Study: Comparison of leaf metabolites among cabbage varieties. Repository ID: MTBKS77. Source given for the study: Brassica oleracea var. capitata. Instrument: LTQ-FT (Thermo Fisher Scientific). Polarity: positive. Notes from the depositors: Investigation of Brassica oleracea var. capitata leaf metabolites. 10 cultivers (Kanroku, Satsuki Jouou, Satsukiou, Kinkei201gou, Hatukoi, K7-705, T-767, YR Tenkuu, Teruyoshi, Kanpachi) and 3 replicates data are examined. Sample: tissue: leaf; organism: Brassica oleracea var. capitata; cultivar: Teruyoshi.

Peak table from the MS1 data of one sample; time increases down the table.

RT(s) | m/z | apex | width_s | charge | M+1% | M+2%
1260 | 380.032 | 1.3e5 | 140 | - | - | -
1261 | 235.180 | 3.2e5 | 67 | 1 | 20 | -
1264 | 839.260 | 5.0e4 | 8 | - | - | -
1277 | 236.184 | 6.6e4 | 13 | - | - | -
1277 | 379.038 | 6.2e4 | 46 | - | - | -
1287 | 540.612 | 6.3e4 | 85 | - | - | -
1294 | 467.159 | 2.0e5 | 7 | 1 | 26 | -
1298 | 348.166 | 1.3e5 | 7 | - | - | -
1313 | 235.180 | 3.2e5 | 14 | 1 | 21 | -
1318 | 469.124 | 8.1e4 | 11 | - | - | -
1322 | 1120.727 | 4.5e4 | 273 | - | - | -
1324 | 235.180 | 3.1e5 | 18 | - | - | -
1328 | 540.946 | 4.3e4 | 69 | - | - | -
1331 | 380.032 | 1.3e5 | 121 | 1 | 20 | -
1331 | 236.184 | 6.5e4 | 35 | - | - | -
1345 | 235.180 | 3.1e5 | 13 | - | - | -
1358 | 235.180 | 3.4e5 | 48 | - | - | -
1360 | 310.067 | 1.2e5 | 6 | 1 | 21 | -
1361 | 496.131 | 7.9e5 | 8 | 1 | 22 | 11
1363 | 469.121 | 2.1e5 | 8 | 1 | 31 | -
1374 | 411.138 | 5.0e4 | 5 | - | - | -
1376 | 306.094 | 1.3e5 | 13 | 1 | 23 | -
1376 | 236.184 | 7.6e4 | 29 | - | - | -
1376 | 306.100 | 6.3e4 | 10 | - | - | -
1376 | 628.189 | 4.4e4 | 8 | - | - | -
1377 | 323.123 | 7.3e5 | 13 | 1 | 20 | -
1377 | 306.097 | 6.6e5 | 13 | 1 | 17 | -
1377 | 628.213 | 4.1e5 | 10 | 1 | 29 | -
1377 | 611.187 | 2.2e5 | 8 | 1 | 46 | -
1377 | 323.121 | 1.6e5 | 13 | 1 | 16 | -
1377 | 914.371 | 1.3e5 | 13 | 1 | 53 | 15
1377 | 323.117 | 1.1e5 | 13 | 1 | 16 | -
1377 | 306.091 | 1.0e5 | 13 | 1 | 20 | -
1379 | 411.139 | 1.0e5 | 9 | - | - | -
1379 | 394.113 | 8.5e4 | 11 | 1 | 27 | -
1379 | 716.229 | 4.6e4 | 10 | - | - | -
1385 | 320.112 | 5.7e4 | 16 | - | - | -
1387 | 494.116 | 5.9e4 | 8 | - | - | -
1387 | 355.150 | 4.7e4 | 8 | - | - | -
1391 | 379.038 | 6.8e4 | 192 | 1 | 20 | 41
1397 | 531.179 | 5.9e4 | 13 | - | - | -
1400 | 531.170 | 8.2e5 | 10 | 1 | 24 | -
1400 | 772.266 | 3.9e5 | 10 | 1 | 41 | 12
1400 | 772.227 | 6.9e4 | 10 | 1 | 41 | -
1400 | 772.250 | 6.8e4 | 10 | 1 | 40 | -
1402 | 235.180 | 3.2e5 | 21 | 1 | 23 | -
1403 | 353.134 | 1.9e5 | 12 | 1 | 15 | -
1403 | 336.107 | 1.3e5 | 9 | 1 | 16 | -
1405 | 391.045 | 6.7e4 | 8 | - | - | -
1407 | 526.142 | 4.8e4 | 8 | - | - | -
1411 | 540.946 | 4.9e4 | 22 | - | - | -
1416 | 492.207 | 4.4e4 | 6 | - | - | -
1418 | 501.160 | 7.2e4 | 8 | - | - | -
1418 | 742.255 | 5.6e4 | 8 | - | - | -
1418 | 475.181 | 4.8e4 | 8 | - | - | -
1420 | 378.039 | 4.4e4 | 149 | - | - | -
1422 | 235.180 | 3.3e5 | 42 | - | - | -
1422 | 469.353 | 5.8e4 | 298 | - | - | -
1422 | 266.232 | 5.1e4 | 88 | - | - | -
1432 | 235.182 | 4.7e4 | 13 | - | - | -
1443 | 422.086 | 7.9e4 | 9 | - | - | -
1445 | 405.060 | 2.3e5 | 13 | - | - | -
1445 | 1013.334 | 4.3e4 | 10 | 1 | 44 | -
1451 | 236.184 | 7.6e4 | 71 | - | - | -
1454 | 457.206 | 1.0e5 | 11 | - | - | -
1467 | 235.180 | 3.1e5 | 11 | - | - | -
1469 | 501.093 | 1.8e5 | 9 | - | - | -
1473 | 235.180 | 3.3e5 | 14 | 1 | 20 | -
1479 | 178.035 | 5.9e4 | 8 | - | - | -
1485 | 236.184 | 4.9e4 | 13 | - | - | -
1496 | 526.142 | 5.5e4 | 6 | - | - | -
1502 | 608.136 | 7.2e4 | 11 | - | - | -
1509 | 236.184 | 7.2e4 | 24 | - | - | -
1513 | 737.228 | 5.1e5 | 10 | 1 | 43 | 8
1513 | 978.322 | 1.6e5 | 10 | 1 | 53 | 17
1513 | 737.194 | 7.4e4 | 10 | 1 | 42 | -
1513 | 378.039 | 4.5e4 | 90 | - | - | -
1515 | 235.180 | 3.4e5 | 15 | - | - | -
1524 | 619.276 | 1.0e5 | 10 | 1 | 33 | -
1526 | 379.038 | 6.7e4 | 15 | - | - | -
1534 | 707.217 | 8.2e4 | 9 | - | - | -
1536 | 236.184 | 7.5e4 | 34 | - | - | -
1555 | 236.184 | 7.4e4 | 49 | - | - | -
1557 | 533.065 | 8.1e4 | 11 | - | - | -
1564 | 236.184 | 8.3e4 | 16 | - | - | -
1579 | 235.180 | 3.5e5 | 46 | - | - | -
1593 | 235.180 | 3.6e5 | 27 | 1 | 21 | -
1593 | 540.946 | 5.9e4 | 97 | - | - | -
1602 | 737.228 | 1.3e5 | 9 | 1 | 37 | -
1620 | 236.184 | 7.1e4 | 8 | - | - | -
1620 | 235.176 | 6.3e4 | 80 | - | - | -
1627 | 236.184 | 7.2e4 | 23 | - | - | -
1637 | 811.418 | 1.0e5 | 1598 | - | - | -
1637 | 378.039 | 4.5e4 | 65 | - | - | -
1644 | 235.180 | 3.6e5 | 49 | 1 | 22 | -
1659 | 236.184 | 6.9e4 | 13 | - | - | -
1664 | 469.353 | 6.6e4 | 248 | - | - | -
1671 | 235.180 | 3.6e5 | 31 | - | - | -
1686 | 377.041 | 8.7e4 | 439 | - | - | -
1699 | 236.184 | 7.2e4 | 15 | - | - | -
1699 | 810.874 | 4.5e4 | 1076 | - | - | -
1707 | 235.180 | 3.6e5 | 43 | - | - | -
1726 | 810.373 | 5.2e4 | 1076 | - | - | -
1726 | 1120.727 | 5.1e4 | 710 | 1 | 31 | -
1735 | 235.180 | 3.5e5 | 8 | 1 | 26 | -
1735 | 266.232 | 4.7e4 | 332 | - | - | -
1743 | 235.180 | 3.5e5 | 9 | - | - | -
1762 | 236.184 | 6.7e4 | 9 | - | - | -
1768 | 235.180 | 3.6e5 | 33 | - | - | -
1783 | 540.946 | 6.6e4 | 138 | - | - | -
1796 | 540.946 | 7.3e4 | 146 | - | - | -
1805 | 378.039 | 5.1e4 | 198 | - | - | -
1820 | 235.180 | 3.8e5 | 42 | 1 | 18 | -
1834 | 235.180 | 3.8e5 | 13 | - | - | -
1834 | 810.916 | 2.1e5 | 1866 | - | - | -
1850 | 235.180 | 3.9e5 | 22 | - | - | -
1873 | 235.180 | 3.8e5 | 16 | - | - | -
1879 | 235.180 | 3.9e5 | 8 | - | - | -
1881 | 378.039 | 5.0e4 | 45 | 1 | 15 | -
1885 | 236.184 | 7.5e4 | 14 | - | - | -
1891 | 380.032 | 1.6e5 | 535 | - | - | -
1893 | 236.184 | 8.4e4 | 64 | - | - | -
1914 | 235.180 | 4.0e5 | 36 | - | - | -
1916 | 266.232 | 4.3e4 | 53 | - | - | -
1920 | 379.038 | 8.2e4 | 443 | - | - | -
1932 | 810.899 | 5.5e4 | 311 | - | - | -
1946 | 236.184 | 8.3e4 | 20 | - | - | -
1954 | 469.353 | 7.3e4 | 231 | - | - | -
1956 | 236.184 | 8.6e4 | 40 | - | - | -
1962 | 266.232 | 4.3e4 | 60 | - | - | -
1986 | 378.039 | 5.2e4 | 77 | - | - | -
2005 | 609.269 | 6.4e4 | 1055 | - | - | -
2006 | 380.032 | 1.6e5 | 121 | - | - | -
2010 | 235.180 | 4.0e5 | 26 | 1 | 21 | -
2010 | 1119.724 | 1.4e5 | 717 | - | - | -
2018 | 469.353 | 6.8e4 | 96 | - | - | -
2022 | 378.039 | 5.3e4 | 68 | - | - | -
2029 | 235.180 | 4.2e5 | 16 | - | - | -
2039 | 235.180 | 4.0e5 | 8 | - | - | -
2041 | 235.176 | 6.9e4 | 24 | - | - | -
2047 | 235.180 | 4.3e5 | 30 | 1 | 23 | -
2055 | 266.232 | 4.4e4 | 64 | - | - | -
2059 | 236.184 | 8.2e4 | 24 | - | - | -
2061 | 1118.721 | 1.9e5 | 816 | - | - | -
2069 | 380.032 | 1.6e5 | 44 | 1 | 21 | -
2079 | 810.398 | 5.6e4 | 823 | - | - | -
2081 | 235.180 | 4.2e5 | 10 | - | - | -
2087 | 236.184 | 9.4e4 | 46 | - | - | -
2093 | 235.180 | 4.2e5 | 16 | - | - | -
2097 | 609.256 | 8.7e4 | 1782 | - | - | -
2101 | 380.032 | 1.6e5 | 24 | 1 | 18 | -
2109 | 235.180 | 4.0e5 | 12 | - | - | -
2113 | 469.353 | 6.3e4 | 69 | - | - | -
2115 | 380.032 | 1.7e5 | 10 | - | - | -
2119 | 235.180 | 4.3e5 | 10 | 1 | 22 | -
2119 | 376.042 | 5.0e4 | 752 | - | - | -
2125 | 236.184 | 9.0e4 | 26 | - | - | -
2133 | 380.032 | 1.8e5 | 24 | 1 | 21 | -
2133 | 379.038 | 9.1e4 | 230 | 1 | 17 | 40
2135 | 236.184 | 9.5e4 | 14 | - | - | -
2137 | 540.946 | 9.1e4 | 309 | - | - | -
2147 | 380.032 | 1.8e5 | 10 | - | - | -
2149 | 376.034 | 1.2e5 | 1162 | - | - | -
2149 | 236.184 | 9.5e4 | 16 | - | - | -
2153 | 266.232 | 4.4e4 | 18 | - | - | -
2155 | 609.291 | 5.1e4 | 954 | - | - | -
2161 | 380.032 | 1.8e5 | 14 | - | - | -
2163 | 469.353 | 6.6e4 | 47 | - | - | -
2165 | 376.042 | 4.9e4 | 40 | - | - | -
2167 | 376.038 | 6.6e5 | 1322 | - | - | -
2167 | 235.180 | 4.4e5 | 44 | 1 | 22 | -
2167 | 551.351 | 4.6e4 | 24 | - | - | -
2179 | 236.184 | 9.7e4 | 38 | - | - | -
2189 | 404.206 | 2.6e5 | 10 | - | - | -
2189 | 387.180 | 2.4e5 | 12 | 1 | 22 | -
2189 | 266.232 | 1.4e5 | 23 | 1 | 15 | -
2189 | 790.380 | 7.1e4 | 8 | 1 | 55 | -
2189 | 249.206 | 4.7e4 | 22 | - | - | -
2189 | 621.353 | 4.4e4 | 12 | 1 | 36 | -
2189 | 387.177 | 4.4e4 | 14 | - | - | -
2191 | 995.453 | 8.4e4 | 12 | 1 | 58 | 22
2191 | 762.211 | 6.6e4 | 12 | 1 | 30 | 78
2192 | 504.259 | 6.9e4 | 17 | 1 | 44 | -
2194 | 253.081 | 2.2e5 | 6 | - | - | -
2195 | 639.258 | 8.8e4 | 10 | - | - | -
2195 | 811.919 | 4.2e4 | 325 | - | - | -
2197 | 476.276 | 1.1e5 | 10 | 1 | 45 | -
2199 | 294.112 | 5.3e4 | 7 | - | - | -
2200 | 861.358 | 7.0e4 | 16 | - | - | -
2202 | 253.086 | 6.7e6 | 13 | 1 | 2 | 1
2202 | 505.164 | 1.4e6 | 10 | 1 | 40 | 5
2202 | 253.081 | 1.1e6 | 13 | 1 | 17 | 4
2202 | 254.089 | 1.1e6 | 13 | 1 | 8 | -
2202 | 254.085 | 1.6e5 | 13 | 1 | 27 | -
2203 | 253.084 | 1.7e6 | 16 | 1 | 6 | 5
2203 | 726.359 | 1.8e5 | 233 | - | - | -
2207 | 253.089 | 4.1e5 | 15 | - | - | -
2207 | 253.091 | 1.2e5 | 15 | - | - | -
2208 | 727.363 | 7.1e4 | 26 | - | - | -
2217 | 518.324 | 2.5e5 | 12 | 1 | 19 | -
